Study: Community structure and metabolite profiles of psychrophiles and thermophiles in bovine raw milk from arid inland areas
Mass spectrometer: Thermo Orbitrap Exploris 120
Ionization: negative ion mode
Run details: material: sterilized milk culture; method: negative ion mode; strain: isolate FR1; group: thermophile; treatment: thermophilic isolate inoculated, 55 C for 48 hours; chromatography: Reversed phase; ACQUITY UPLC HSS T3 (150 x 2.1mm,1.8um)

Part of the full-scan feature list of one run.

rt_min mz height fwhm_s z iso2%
0.58 275.889 2.7e4 15 - -
0.59 316.891 1.2e5 5 1 11
0.59 214.860 5.1e4 3 - -
0.59 393.915 3.0e4 8 - -
0.59 300.967 6.5e4 28 - -
0.59 376.858 5.8e4 3 1 -
0.59 396.914 4.1e4 23 - -
0.59 356.020 3.1e4 3 - -
0.59 394.913 3.0e4 17 - -
0.59 306.858 2.9e4 2 - -
0.60 217.854 8.7e4 4 - -
0.60 394.869 4.9e4 3 1 -
0.60 372.809 4.0e4 2 1 -
0.60 312.857 3.7e4 3 - -
0.60 315.895 3.0e4 4 - -
0.60 309.857 2.9e4 2 - -
0.60 310.856 2.4e4 4 - -
0.60 312.004 2.7e5 2 1 -
0.60 297.029 5.8e4 2 - -
0.60 414.969 3.3e4 3 - -
0.61 225.008 2.2e5 7 - -
0.61 272.042 4.0e4 3 - -
0.61 292.838 3.5e4 3 - -
0.61 282.030 3.0e4 3 - -
0.61 283.014 8.4e4 3 - -
0.61 344.012 5.9e4 3 - -
0.61 515.960 4.5e4 2 2 -
0.61 414.924 4.0e4 5 - -
0.61 344.902 3.3e4 2 - -
0.61 326.983 3.3e4 3 - -
0.61 313.061 3.1e4 3 - -
0.61 290.053 2.9e4 5 - -
0.61 345.990 2.7e4 3 - -
0.61 419.051 2.7e4 3 - -
0.61 313.024 2.4e4 3 - -
0.62 357.068 2.7e5 3 1 8
0.62 212.321 8.6e4 2 3 -
0.62 274.954 6.7e4 3 - -
0.62 297.066 6.3e4 3 - -
0.62 387.079 5.5e4 3 - -
0.62 156.491 4.4e4 3 - -
0.62 638.979 4.1e4 3 - -
0.62 351.007 3.6e4 2 - -
0.62 299.009 3.4e4 4 - -
0.62 206.959 3.2e4 3 - -
0.62 385.063 3.1e4 3 - -
0.62 199.984 3.0e4 3 - -
0.62 266.982 2.9e4 4 - -
0.62 304.965 2.6e4 3 - -
0.62 403.933 2.6e4 1 - -
0.62 260.973 2.6e4 6 - -
0.62 237.944 2.4e4 2 - -
0.62 368.996 2.4e4 3 - -
0.62 254.982 2.0e5 3 1 7
0.62 246.960 1.8e5 3 - -
0.62 319.983 1.3e5 2 - -
0.62 209.010 8.3e4 3 - -
0.62 284.993 7.6e4 3 - -
0.62 248.939 7.0e4 3 - -
0.62 224.972 3.3e4 3 - -
0.62 280.998 2.7e4 4 - -
0.62 276.037 2.6e4 6 - -
0.63 202.975 1.5e5 3 2 -
0.63 290.986 1.1e5 3 - -
0.63 194.960 8.6e4 2 - -
0.63 320.996 7.0e4 3 - -
0.63 250.988 6.4e4 3 - -
0.63 211.996 5.2e4 5 - -
0.63 393.444 4.3e4 2 - -
0.63 229.955 4.2e4 3 - -
0.63 343.958 4.1e4 4 - -
0.63 302.985 3.7e4 3 - -
0.63 203.965 3.6e4 1 - -
0.63 197.963 3.1e4 3 - -
0.63 516.960 2.9e4 2 - -
0.63 231.088 2.8e4 1 - -
0.63 149.989 2.7e4 3 - -
0.63 786.892 2.6e4 2 - -
0.63 448.969 2.6e4 2 - -
0.63 325.993 2.5e4 3 - -
0.63 202.957 2.0e5 4 2 -
0.63 434.953 6.6e4 2 - -
0.63 201.968 6.3e4 2 - -
0.63 228.949 6.0e4 3 - -
0.63 296.902 5.3e4 3 - -
0.63 100.934 4.2e4 5 - -
0.63 250.933 3.7e4 3 - -
0.63 134.976 3.5e4 3 - -
0.63 156.987 3.5e4 2 - -
0.63 200.976 2.5e4 3 - -
0.64 189.968 2.3e5 3 2 -
0.64 167.989 1.6e5 3 2 -
0.64 223.981 7.6e4 2 - -
0.64 360.040 6.3e4 2 - -
0.64 380.942 5.9e4 3 - -
0.64 374.953 4.4e4 3 - -
0.64 212.988 4.3e4 4 - -
0.64 320.485 3.8e4 3 - -
0.64 294.994 3.5e4 2 - -
0.64 262.021 2.5e4 4 - -
0.64 366.927 2.5e4 2 - -
0.64 207.967 1.3e5 3 - -
0.64 311.045 1.1e5 3 - -
0.64 178.966 6.7e4 3 - -
0.64 182.960 6.0e4 3 - -
0.64 199.976 5.9e4 4 - -
0.64 306.048 4.0e4 3 - -
0.64 203.955 3.2e4 3 - -
0.64 168.987 2.5e4 4 - -
0.64 506.976 2.4e4 3 - -
0.65 342.944 4.0e4 1 - -
0.65 216.973 3.0e4 2 - -
0.65 173.010 9.7e4 4 - -
0.65 455.036 8.0e4 1 - -
0.65 158.994 2.8e4 5 - -
0.66 179.883 1.1e5 4 - -
0.66 490.910 1.1e5 2 - -
0.66 257.846 5.9e4 3 - -
0.66 353.900 2.7e4 2 - -
0.66 180.883 2.6e4 3 - -
0.66 174.041 1.9e5 3 - -
0.66 260.840 1.6e5 3 - -
0.66 261.836 9.6e4 3 - -
0.66 427.110 9.1e4 3 - -
0.66 371.084 8.4e4 4 - -
0.66 278.053 6.7e4 4 - -
0.66 341.073 5.6e4 5 - -
0.66 289.962 5.2e4 4 - -
0.66 240.019 4.2e4 4 - -
0.66 156.031 3.6e4 2 - -
0.66 156.961 2.5e4 3 - -
0.66 186.041 2.3e5 3 1 -
0.66 276.843 1.0e5 3 - -
0.66 216.910 9.3e4 3 - -
0.66 202.036 7.1e4 3 - -
0.66 330.843 6.9e4 3 - -
0.66 196.932 6.8e4 3 - -
0.66 236.939 6.5e4 2 - -
0.66 236.884 5.7e4 3 - -
0.66 288.004 4.2e4 3 - -
0.66 200.057 4.2e4 3 - -
0.66 291.084 4.1e4 3 - -
0.66 295.068 4.0e4 2 - -
0.66 137.025 3.0e4 4 - -
0.66 355.089 2.9e4 3 - -
0.66 292.068 2.5e4 3 - -
0.66 314.877 2.4e4 2 - -
0.66 176.021 2.4e4 3 - -
0.67 190.036 2.6e5 4 - -
0.67 204.052 1.9e5 3 - -
0.67 188.057 1.8e5 4 - -
0.67 121.030 1.2e5 6 - -
0.67 207.993 1.1e5 3 - -
0.67 198.993 1.0e5 3 - -
0.67 250.954 1.0e5 3 - -
0.67 145.051 9.8e4 4 - -
0.67 314.865 9.7e4 2 - -
0.67 275.817 9.6e4 2 - -
0.67 166.015 9.3e4 3 - -
0.67 160.026 9.0e4 3 - -
0.67 195.928 8.5e4 2 - -
0.67 216.052 7.1e4 4 - -
0.67 254.895 5.7e4 3 - -
0.67 150.971 5.5e4 3 - -
0.67 247.047 5.1e4 4 - -
0.67 176.917 4.2e4 3 - -
0.67 236.904 3.9e4 3 - -
0.67 203.020 3.5e4 4 - -
0.67 170.046 3.0e4 4 - -
0.67 238.896 2.7e4 2 - -
0.67 973.367 2.5e4 3 - -
0.67 174.938 2.1e5 3 - -
0.67 205.036 1.9e5 4 - -
0.67 197.013 1.2e5 4 - -
0.67 112.938 1.1e5 3 - -
0.67 232.940 1.0e5 4 - -
0.67 178.018 9.8e4 3 - -
0.67 172.932 8.8e4 3 - -
0.67 177.982 7.5e4 3 - -
0.67 140.983 5.9e4 3 - -
0.67 236.024 4.7e4 3 - -
0.67 225.985 3.8e4 3 - -
0.67 120.997 3.6e4 3 - -
0.67 204.016 3.5e4 3 - -
0.67 330.015 3.1e4 3 - -
0.67 194.046 3.0e4 2 - -
0.67 198.882 3.0e4 3 - -
0.67 174.929 2.9e4 3 - -
0.67 316.862 2.7e4 2 - -
0.67 162.049 2.4e4 5 - -
0.68 168.982 2.8e5 3 - -
0.68 164.987 2.0e5 3 - -
0.68 187.062 8.0e4 7 - -
0.68 222.993 6.9e4 4 - -
0.68 200.954 6.5e4 3 - -
0.68 197.886 5.2e4 4 - -
0.68 247.955 4.7e4 3 - -
0.68 244.047 4.0e4 5 - -
0.68 245.079 3.9e4 3 - -
0.68 214.970 3.9e4 2 - -
0.68 235.066 3.1e4 3 - -
0.68 241.003 2.1e5 6 - -
0.68 332.030 8.5e4 4 - -
0.68 318.015 7.4e4 4 - -
0.68 154.983 6.7e4 6 - -
0.68 235.083 6.3e4 2 - -
0.68 246.956 4.7e4 3 - -
0.68 260.935 4.0e4 3 - -
0.68 469.052 3.9e4 4 - -
0.68 230.031 3.6e4 2 - -
0.68 240.909 3.3e4 2 - -
0.68 159.067 3.2e4 3 - -
0.68 214.011 3.2e4 3 - -
0.68 266.936 2.6e4 3 - -
0.68 434.975 2.5e4 3 - -
0.68 258.063 2.5e4 5 - -
0.69 492.996 1.9e5 4 1 78
0.69 227.965 1.3e5 3 - -
0.69 184.977 1.1e5 3 - -
0.69 216.945 1.1e5 3 - -
0.69 275.023 7.6e4 3 - -
0.69 557.217 7.3e4 3 2 -
0.69 171.911 6.1e4 3 - -
0.69 287.985 6.0e4 3 - -
0.69 279.019 4.8e4 3 - -
0.69 201.077 4.7e4 3 - -
0.69 439.041 4.4e4 4 - -
0.69 594.235 4.1e4 3 - -
0.69 229.003 4.0e4 5 - -
0.69 229.072 3.8e4 3 - -
0.69 553.018 3.4e4 3 - -
0.69 277.004 3.3e4 4 - -
0.69 302.020 3.1e4 3 - -
0.69 251.868 2.8e4 3 - -
0.69 252.019 2.8e4 3 - -
0.69 348.991 2.7e4 2 - -
0.69 520.992 2.6e4 3 - -
0.69 239.024 1.5e5 3 - -
0.69 581.013 1.2e5 3 1 68
0.69 249.008 1.0e5 3 - -
0.69 246.063 9.5e4 6 - -
0.69 251.024 8.6e4 4 - -
0.69 262.057 8.5e4 4 - -
0.69 149.010 7.1e4 6 - -
0.69 200.987 6.9e4 3 - -
0.69 218.031 6.6e4 5 - -
0.69 249.026 6.5e4 5 - -
0.69 203.093 5.5e4 4 - -
0.69 225.019 5.5e4 3 - -
0.69 184.959 4.9e4 3 - -
0.69 217.072 4.8e4 6 - -
0.69 432.975 4.4e4 3 - -
0.69 301.024 3.8e4 4 - -
0.69 193.018 3.6e4 4 - -
0.69 192.895 3.6e4 2 - -
0.69 233.031 3.3e4 5 - -
0.69 185.002 3.1e4 3 - -
0.69 273.967 3.1e4 3 - -
0.69 355.017 3.1e4 2 - -
0.69 235.004 2.9e4 1 - -
0.69 215.937 2.8e4 2 - -
0.69 299.044 2.6e4 3 - -
0.69 497.012 2.5e4 4 - -
0.69 465.001 2.5e4 3 - -
0.69 179.002 2.4e4 3 - -
0.70 285.029 2.6e5 3 - -
0.70 255.996 2.1e5 2 1 -
0.70 232.047 2.1e5 5 - -
0.70 224.024 1.6e5 3 - -
0.70 227.024 1.5e5 3 - -
0.70 294.832 1.4e5 2 1 -
0.70 384.937 9.6e4 2 - -
0.70 295.061 9.4e4 2 - -
0.70 216.982 7.7e4 3 - -
0.70 267.019 5.8e4 4 - -
0.70 329.013 5.0e4 2 - -
0.70 281.035 4.5e4 5 - -
0.70 187.025 4.2e4 5 - -
0.70 333.988 4.1e4 2 - -
0.70 235.988 3.8e4 3 - -
0.70 303.977 3.8e4 4 - -
0.70 257.034 3.3e4 3 - -
0.70 206.005 3.2e4 2 - -
0.70 256.979 3.1e4 4 - -
0.70 244.940 2.9e4 3 - -
0.70 302.002 2.9e4 3 - -
0.70 406.921 2.6e4 5 - -
0.70 164.029 2.5e4 3 - -
0.70 325.007 2.4e4 2 - -
0.70 227.003 2.4e4 3 - -
0.70 249.099 1.4e5 2 1 -
0.70 344.045 1.1e5 3 - -
0.70 269.034 1.0e5 3 - -
0.70 195.034 6.8e4 3 - -
0.70 365.019 6.7e4 2 - -
0.70 216.854 5.6e4 1 - -
0.70 239.060 5.1e4 3 - -
0.70 212.021 3.6e4 4 - -
0.70 242.998 3.5e4 3 - -
0.70 217.036 3.3e4 5 - -
0.70 585.030 3.2e4 4 - -
0.70 448.993 3.2e4 2 - -
0.70 319.973 3.1e4 5 - -
0.70 279.037 3.1e4 5 - -
0.70 309.857 2.9e4 1 - -
0.70 241.019 2.9e4 1 - -
0.70 196.904 2.7e4 1 - -
0.70 303.084 2.5e4 5 - -
0.71 261.008 1.8e5 3 1 -
0.71 173.082 1.3e5 3 - -
0.71 195.906 9.4e4 2 - -
0.71 115.004 8.9e4 7 - -
0.71 143.483 6.0e4 2 - -
0.71 312.856 5.3e4 2 - -
0.71 283.050 5.3e4 5 - -
0.71 143.979 4.3e4 2 - -
0.71 306.858 3.3e4 2 - -
0.71 290.982 3.2e4 2 - -
0.71 310.855 3.2e4 1 - -
0.71 192.912 3.2e4 1 - -
0.71 293.034 3.0e4 3 - -
0.71 266.035 2.8e4 1 - -
0.71 229.018 2.7e4 2 - -
0.71 483.136 2.5e4 2 - -
0.71 215.057 2.4e4 4 - -
0.71 455.072 8.3e4 2 - -
0.71 287.045 6.6e4 2 - -
0.71 275.982 5.7e4 1 - -
0.71 385.101 5.5e4 4 - -
0.71 276.966 5.5e4 3 - -
0.71 187.942 4.4e4 1 - -
0.71 272.884 3.6e4 1 - -
0.71 326.020 3.0e4 3 - -
0.71 289.003 2.9e4 1 - -
0.71 237.045 2.6e4 3 - -
0.72 294.977 1.4e5 1 - -
0.72 209.050 1.1e5 3 - -
0.72 196.026 1.1e5 3 - -
0.72 100.934 8.2e4 4 - -
0.72 231.956 7.3e4 2 - -
0.72 214.966 7.0e4 1 - -
0.72 204.945 6.0e4 1 - -
0.72 447.062 3.4e4 1 - -
0.72 429.126 1.5e5 3 - -
0.72 317.056 1.0e5 2 - -
0.72 271.050 9.4e4 3 - -
0.72 365.990 6.2e4 1 - -
0.72 335.980 5.9e4 1 - -
0.72 561.149 5.6e4 2 - -
0.73 275.959 2.4e5 2 - -
0.73 398.100 1.4e5 2 - -
0.73 330.980 1.4e5 2 - -
0.73 471.117 1.2e5 2 - -
0.73 283.014 1.2e5 2 - -
0.73 245.948 9.9e4 2 - -
0.73 313.024 9.5e4 2 - -
0.73 149.989 9.3e4 4 - -
0.73 503.129 7.3e4 2 - -
0.73 411.096 5.9e4 2 - -
0.73 305.969 5.0e4 2 - -
0.73 457.102 4.5e4 1 - -
0.73 380.102 3.2e4 1 - -
0.73 218.036 2.2e5 2 - -
0.73 199.806 2.2e5 3 - -
0.73 300.985 1.8e5 3 - -
0.73 188.025 1.5e5 2 - -
0.73 368.089 1.4e5 2 - -
0.73 389.095 1.2e5 2 - -
0.73 343.035 8.4e4 1 - -
0.73 347.980 7.9e4 2 - -
0.73 421.067 7.3e4 3 - -
0.73 361.099 6.9e4 1 - -
0.73 396.083 6.3e4 2 - -
0.73 341.019 6.2e4 2 - -
0.73 403.056 5.4e4 1 - -
0.73 441.107 5.3e4 1 - -
0.74 307.049 2.8e5 2 - -
0.74 292.073 2.4e5 2 - -
0.74 381.086 2.0e5 2 - -
0.74 367.070 1.9e5 2 - -
0.74 351.075 1.7e5 2 - -
0.74 353.091 1.6e5 2 - -
0.74 299.026 1.5e5 2 - -
0.74 323.080 1.4e5 2 - -
0.74 278.058 1.4e5 2 - -
0.74 250.058 1.3e5 3 - -
0.74 337.059 1.3e5 3 - -
0.74 155.002 1.2e5 2 - -
0.74 325.024 1.2e5 1 - -
0.74 383.101 1.1e5 2 - -
0.74 243.034 1.1e5 2 - -
0.74 338.078 8.5e4 3 - -
0.74 259.013 6.6e4 2 - -
0.74 235.083 6.3e4 2 - -
0.74 274.075 5.9e4 2 - -
0.74 197.023 5.7e4 2 - -
0.74 350.091 5.4e4 2 - -
0.74 239.004 5.1e4 1 - -
0.74 229.109 4.9e4 2 - -
0.74 366.073 4.9e4 2 - -
